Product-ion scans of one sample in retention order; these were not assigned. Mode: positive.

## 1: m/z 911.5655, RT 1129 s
69.0452 4
311.2565 2
495.2896 1
631.3284 3
657.3431 19
658.3478 7
683.3577 1
749.5210 3
750.5174 1
827.4278 1
909.5117 11
911.5653 100

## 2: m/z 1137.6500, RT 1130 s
219.1740 2
259.1687 2
311.2573 2
563.2256 11
573.4836 2
619.2841 4
675.3481 5
729.2903 2
731.4127 7
787.4725 2
797.5189 2
798.5164 2
799.5292 2
843.5407 2
857.4126 7
858.4205 3
859.4253 12
860.4283 4
911.5672 1
935.5639 3
1135.6471 3
1137.6493 100

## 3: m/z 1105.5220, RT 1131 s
311.2566 13
335.2564 9
571.4691 5
657.3425 6
935.5662 100
936.5692 62
937.5732 9

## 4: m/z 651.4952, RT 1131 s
89.0600 4
101.0710 5
115.0868 4
277.2124 5
327.1948 100
328.1983 19
347.2893 5
397.2729 84
398.2765 21
651.4980 44

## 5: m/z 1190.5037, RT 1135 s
657.3432 6
935.5665 100
936.5696 63
937.5735 12

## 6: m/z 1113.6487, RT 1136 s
523.1636 1
775.5290 1
833.4102 13
834.4152 6
835.4225 1
857.4137 1
858.4157 1
859.4246 4
860.4276 1
1111.6329 14
1113.6487 100

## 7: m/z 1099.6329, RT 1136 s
817.3809 2
819.3942 9
820.3982 6
821.4081 4
822.4124 2
843.3959 3
844.4047 1
845.4091 3
846.4132 2
935.5661 1
937.5854 2
1097.6177 29
1099.6328 100

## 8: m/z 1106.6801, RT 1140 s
145.0488 4
261.2203 5
311.2565 26
335.2564 12
337.2718 8
571.4698 5
573.4845 8
657.3421 7
935.5661 100
936.5693 72
937.5726 31
938.5740 4

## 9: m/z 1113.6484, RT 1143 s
92.0460 1
523.1598 1
775.5374 1
776.5311 1
833.4106 12
834.4126 6
835.4187 2
857.4111 1
858.4156 1
859.4255 4
860.4290 1
1111.6334 12
1113.6486 100

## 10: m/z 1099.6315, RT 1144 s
819.3942 11
820.3965 5
821.4072 4
843.3964 4
844.4032 2
845.4045 3
1097.6188 41
1099.6322 100

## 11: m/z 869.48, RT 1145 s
107.9666 4
192.9438 3
277.9209 6
307.2596 1
311.2567 7
312.2598 1
362.8987 4
519.2358 1
531.2430 2
533.2512 12
545.4219 1
591.2598 1
592.2654 12
593.2740 19
615.2603 4
655.3241 1
657.3420 11
658.3462 2
707.4342 2
785.5172 1
867.4605 4
869.4801 100

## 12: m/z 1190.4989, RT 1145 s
657.3421 6
935.5659 100
936.5691 65
937.5729 11

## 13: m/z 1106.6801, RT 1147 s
145.0490 4
261.2199 4
311.2566 23
335.2562 10
337.2718 7
571.4702 5
573.4846 7
657.3430 6
935.5661 100
936.5693 77
937.5726 30
938.5743 5

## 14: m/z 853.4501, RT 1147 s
107.9667 3
124.0864 1
173.0777 1
229.1419 2
265.8344 1
277.9193 1
299.0609 1
301.0602 1
303.0193 1
355.0697 5
356.0688 1
362.8966 1
500.1961 2
575.2289 19
576.2275 3
599.4615 5
681.3420 8
682.3433 4
691.4026 2
692.4031 1
853.4498 100

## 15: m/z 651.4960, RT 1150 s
115.0864 4
277.2112 5
327.1947 100
328.1983 20
347.2921 4
397.2728 89
398.2758 19
651.4985 50

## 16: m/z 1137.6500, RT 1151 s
259.1685 2
311.2578 3
335.2579 1
337.2718 2
338.2763 1
467.2025 2
563.2277 4
619.2901 2
675.3528 3
731.4153 2
797.5139 8
798.5201 5
799.5291 3
857.4137 7
858.4167 3
859.4291 12
860.4250 4
911.5653 1
935.5626 7
936.5692 2
1135.6648 2
1137.6490 100

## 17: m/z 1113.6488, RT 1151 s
775.5309 2
776.5340 1
833.4107 12
834.4148 6
835.4231 3
836.4312 1
857.4122 1
858.4174 1
859.4255 4
860.4272 2
1111.6350 11
1113.6487 100

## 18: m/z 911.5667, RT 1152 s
69.0453 5
311.2571 4
335.2571 2
467.2016 4
495.2921 2
631.3265 3
655.2933 2
656.2969 2
657.3435 24
658.3475 10
659.3508 2
749.5141 2
909.5113 31
911.5637 100

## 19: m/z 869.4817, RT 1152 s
92.0390 3
107.9668 7
192.9437 4
199.1469 1
277.9206 8
311.2576 9
362.8986 4
467.2033 3
531.2445 2
533.2540 12
591.2592 1
592.2669 13
593.2729 24
615.2625 5
657.3421 11
658.3460 4
707.4321 1
867.4654 4
869.4798 100

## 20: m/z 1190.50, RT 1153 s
657.3427 7
935.5661 100
936.5693 63
937.5720 11

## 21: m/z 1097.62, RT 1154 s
85.0287 1
127.0386 1
163.0594 1
311.2559 2
312.2615 1
313.2722 1
335.2577 1
337.2723 1
573.4841 1
574.4921 2
773.5145 1
774.5206 1
817.3769 3
818.3799 1
819.3950 11
820.3998 4
843.3978 4
844.4008 2
845.4073 2
935.5709 2
936.5721 1
1097.6185 100

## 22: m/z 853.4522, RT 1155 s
95.0858 1
107.9667 4
173.0784 1
192.9445 1
229.1436 1
277.9214 2
302.3332 1
331.6948 1
355.0699 1
461.5267 1
467.1987 2
500.1935 3
575.2298 16
576.2270 4
599.4597 4
681.3372 8
682.3468 3
691.3981 2
692.3967 1
810.5173 1
851.5529 1
853.4500 100

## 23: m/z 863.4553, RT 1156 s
89.0600 9
198.9739 15
269.1737 49
309.2406 12
311.2567 86
347.0934 28
363.0883 34
463.1422 19
467.2031 12
503.3705 11
505.3875 100
535.1600 15
547.2339 21
591.2191 14
645.2678 8
657.3390 11
716.3513 11
729.3676 22
730.3632 9
779.4772 36
799.4346 10
863.4492 21

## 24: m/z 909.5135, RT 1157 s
89.0601 1
107.9667 1
124.0871 2
217.1040 1
285.2408 1
311.2568 9
312.2593 7
313.2634 2
467.2031 5
547.4686 1
548.4726 5
549.4761 1
631.3287 1
655.2919 8
656.2951 2
657.3430 19
658.3492 5
747.4606 3
909.5122 100

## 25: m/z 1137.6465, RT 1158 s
163.0597 1
259.1697 1
311.2588 2
335.2581 2
337.2740 2
362.8980 1
467.2041 3
519.2932 2
563.2247 1
731.4166 1
797.5170 11
798.5162 7
799.5245 3
857.4093 8
858.4266 4
859.4270 10
860.4343 5
911.5477 1
935.5639 6
936.5707 2
1135.6384 1
1137.6498 100

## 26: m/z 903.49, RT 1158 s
119.0852 8
198.9736 7
199.1475 10
217.1578 22
291.1932 17
309.2045 23
311.2563 100
347.0929 12
363.0878 12
467.2023 9
527.4060 8
533.2161 8
545.4172 29
587.2628 7
657.3366 7
729.3648 19
743.3746 7
785.4205 8
786.4244 6
819.5122 21
839.4675 8
840.4761 12

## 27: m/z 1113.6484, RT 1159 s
467.2060 1
775.5279 1
833.4097 12
834.4143 5
835.4227 3
836.4326 1
857.4045 2
858.4114 1
859.4242 4
860.4299 1
1111.6322 9
1113.6486 100

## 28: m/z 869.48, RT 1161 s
92.0465 2
107.9667 12
192.9443 4
277.9212 12
309.2785 2
311.2566 11
362.8968 8
467.2041 6
519.2350 1
520.2418 2
531.2377 4
533.2520 22
545.4155 1
591.2546 2
592.2656 26
593.2734 34
615.2576 5
657.3410 15
658.3425 6
867.4731 7
869.4794 100

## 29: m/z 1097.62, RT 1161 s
163.0598 1
312.2616 1
313.2718 1
336.2612 1
337.2722 1
338.2743 1
574.4906 1
773.5198 1
817.3795 2
818.3837 1
819.3940 11
820.3986 4
843.3951 4
844.4009 1
845.4125 1
935.5661 2
1097.6183 100

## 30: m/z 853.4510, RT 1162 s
92.0468 5
107.9669 4
216.1226 1
217.1045 1
229.1420 1
260.1101 1
277.9218 1
299.0609 1
355.0704 2
467.2045 6
500.1973 1
532.2209 2
575.2280 18
576.2316 2
599.4581 5
601.4755 1
646.5287 1
681.3419 8
682.3452 2
691.3999 1
851.5671 4
853.4496 100

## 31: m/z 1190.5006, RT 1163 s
657.3412 7
935.5661 100
936.5693 64
937.5723 11

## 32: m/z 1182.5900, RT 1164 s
1097.6176 100
1098.6211 66
1099.6294 15
1113.6470 17
1114.6494 12
1115.6606 5

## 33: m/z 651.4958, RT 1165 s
107.9667 6
277.2128 6
327.1948 100
328.1982 19
347.2893 5
397.2730 90
398.2762 18
651.4979 48

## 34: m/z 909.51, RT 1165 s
69.0451 1
107.9664 1
124.0866 3
277.9213 1
285.2412 1
311.2566 12
312.2592 7
313.2646 1
355.0755 1
467.2022 15
489.3612 1
547.4662 1
548.4747 6
549.4770 1
655.2922 8
656.2950 1
657.3431 22
658.3445 7
747.4527 1
909.5126 100

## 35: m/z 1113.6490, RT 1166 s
467.2048 1
581.2047 1
775.5337 2
833.4089 11
834.4124 5
835.4238 5
836.4256 1
857.4043 2
858.4088 1
859.4265 4
860.4228 2
1111.6353 9
1113.6489 100

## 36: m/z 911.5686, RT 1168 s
69.0452 6
311.2577 3
335.2581 2
355.0793 3
467.2030 35
468.2058 7
495.2899 2
631.3292 3
657.3437 22
658.3462 9
659.3458 2
749.5212 2
909.5128 27
911.5651 100

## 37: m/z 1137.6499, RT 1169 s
145.0490 1
259.1689 1
311.2575 4
335.2547 1
337.2713 2
362.8976 1
467.2034 8
468.2074 1
519.2914 2
573.4886 1
797.5128 10
798.5154 9
799.5241 4
820.9630 1
857.4117 9
858.4127 3
859.4244 11
860.4318 4
935.5690 7
936.5677 1
1116.2637 1
1137.6492 100

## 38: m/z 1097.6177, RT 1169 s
311.2568 1
312.2600 1
313.2715 1
335.2575 1
337.2711 1
467.2052 1
574.4888 1
773.5153 2
817.3770 3
819.3950 10
820.3962 5
843.3932 4
844.3958 2
845.4070 1
935.5645 2
936.5840 1
1097.6182 100

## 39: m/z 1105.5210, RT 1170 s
311.2567 9
335.2567 6
657.3422 6
935.5662 100
936.5695 60
937.5723 11

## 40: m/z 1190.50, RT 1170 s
467.2032 6
657.3434 7
935.5663 100
936.5688 66
937.5742 12

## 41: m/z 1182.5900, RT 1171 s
467.2047 4
819.3931 5
1097.6180 100
1098.6221 67
1099.6304 15
1113.6486 18
1114.6516 13
1115.6506 5

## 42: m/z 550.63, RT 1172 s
59.0610 4
107.9668 5
355.0776 11
467.2026 100
468.2061 5
550.6257 90

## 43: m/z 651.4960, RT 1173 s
107.9667 5
226.9507 4
243.9404 5
277.2117 5
327.1946 100
328.1979 16
347.2899 5
397.2727 85
398.2760 17
649.4435 9
651.4980 40

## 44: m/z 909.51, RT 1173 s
107.9667 2
124.0864 4
277.9217 2
311.2564 11
312.2596 9
355.0742 3
467.2028 36
468.2053 2
548.4726 4
655.2894 6
657.3426 22
658.3464 6
909.5121 100

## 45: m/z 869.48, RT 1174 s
92.0391 3
107.9666 14
192.9432 6
277.9197 13
311.2564 7
362.8970 3
409.1471 2
467.2017 15
468.2060 2
518.7532 2
519.2378 2
531.2319 3
533.2522 23
591.2540 2
592.2679 23
593.2729 35
615.2581 7
657.3427 17
658.3477 3
707.4191 2
867.4637 6
869.4792 100

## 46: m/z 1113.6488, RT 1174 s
467.2002 1
523.1632 1
775.5279 2
833.4089 10
834.4130 4
835.4237 5
836.4291 1
857.4055 2
858.4182 1
859.4254 3
860.4241 1
1111.6371 7
1113.6484 100

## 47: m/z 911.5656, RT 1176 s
69.0451 5
311.2573 3
355.0788 5
467.2026 61
468.2047 13
469.2025 3
631.3242 5
655.2957 3
657.3413 22
658.3445 6
749.5135 3
909.5118 25
911.5644 100

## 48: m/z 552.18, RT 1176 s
355.0774 14
467.2029 100
468.2063 30
469.2051 5
473.3427 6
550.6262 67

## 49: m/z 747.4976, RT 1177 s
89.0599 2
92.0471 1
97.1012 1
107.9667 1
133.0852 1
304.1349 5
305.1560 3
467.2026 2
467.2600 6
468.2631 2
469.1191 1
470.1187 1
493.2741 11
494.2785 3
495.2907 14
496.2921 4
521.3068 7
522.3115 2
577.5176 2
649.4473 1
745.4822 1
747.4976 100

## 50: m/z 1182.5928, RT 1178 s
467.2035 5
819.3899 5
1097.6182 100
1098.6217 64
1099.6301 14
1113.6500 19
1114.6516 12
1115.6554 6

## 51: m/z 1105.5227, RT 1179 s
311.2566 11
335.2565 8
571.4694 4
657.3427 5
935.5660 100
936.5689 63
937.5743 10

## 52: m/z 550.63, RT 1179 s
107.9667 5
355.0776 11
467.2029 100
468.2057 5
550.6260 75

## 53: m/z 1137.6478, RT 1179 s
92.0398 2
259.1680 1
311.2572 3
314.1555 1
337.2719 3
467.2020 11
468.2071 3
519.2922 1
523.1613 1
573.4891 1
714.0970 1
797.5049 5
798.5175 3
799.5287 4
857.4111 7
858.4125 3
859.4240 13
860.4304 4
935.5615 8
936.5719 1
1049.1998 1
1137.6495 100

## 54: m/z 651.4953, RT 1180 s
107.9664 5
243.9404 5
277.2116 5
327.1947 100
328.1978 17
347.2921 4
397.2727 80
398.2759 19
649.4463 10
651.4986 40

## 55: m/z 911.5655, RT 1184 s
69.0452 5
311.2577 3
355.0772 6
467.2029 75
468.2057 19
657.3421 21
658.3443 7
909.5113 17
911.5651 100

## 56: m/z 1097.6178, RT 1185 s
163.0594 1
311.2569 1
312.2609 1
313.2706 1
335.2574 1
337.2722 1
509.1467 1
573.4830 1
574.4918 1
657.3472 1
773.5135 1
774.5153 1
817.3795 2
819.3942 12
820.3986 4
843.3926 4
844.3948 2
845.4119 1
935.5645 2
936.5702 1
1097.6180 100

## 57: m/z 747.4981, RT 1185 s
89.0601 1
92.0471 1
303.1408 1
304.1353 4
305.1558 2
311.2565 1
467.2016 1
467.2603 4
493.2745 12
494.2794 4
495.2896 15
496.2950 4
521.3041 4
577.5150 1
745.4724 1
747.4971 100

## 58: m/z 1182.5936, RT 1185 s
467.2034 5
819.3951 6
1097.6187 100
1098.6221 64
1099.6313 14
1113.6475 19
1114.6520 16
1115.6522 6

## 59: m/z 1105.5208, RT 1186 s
311.2567 15
335.2562 8
467.2025 6
571.4698 5
657.3428 6
935.5663 100
936.5693 63
937.5760 14

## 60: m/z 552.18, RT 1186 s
355.0775 14
467.2029 100
468.2061 31
469.2033 6
550.6260 63

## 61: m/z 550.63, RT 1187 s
107.9667 5
355.0775 10
467.2028 100
468.2060 7
550.6260 71

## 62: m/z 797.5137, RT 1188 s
73.0288 7
195.0021 100
467.2024 9
519.2906 22
520.1685 6
520.2944 6
603.5315 9
604.5375 4
797.5140 46

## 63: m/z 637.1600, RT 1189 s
355.0778 10
467.2027 100
468.2057 25
635.1275 12

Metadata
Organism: Nostoc punctiforme
MS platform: Q Exactive
Preparation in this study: Colonies and surrounding agar extracted; analysed by UPLC-MS on a Q Exactive.
Genotype: wild type
Strain: ATCC 29133 (PCC 73102)
Extract: agar surrounding colonies
Study: Nostoc punctiforme ATCC 29133
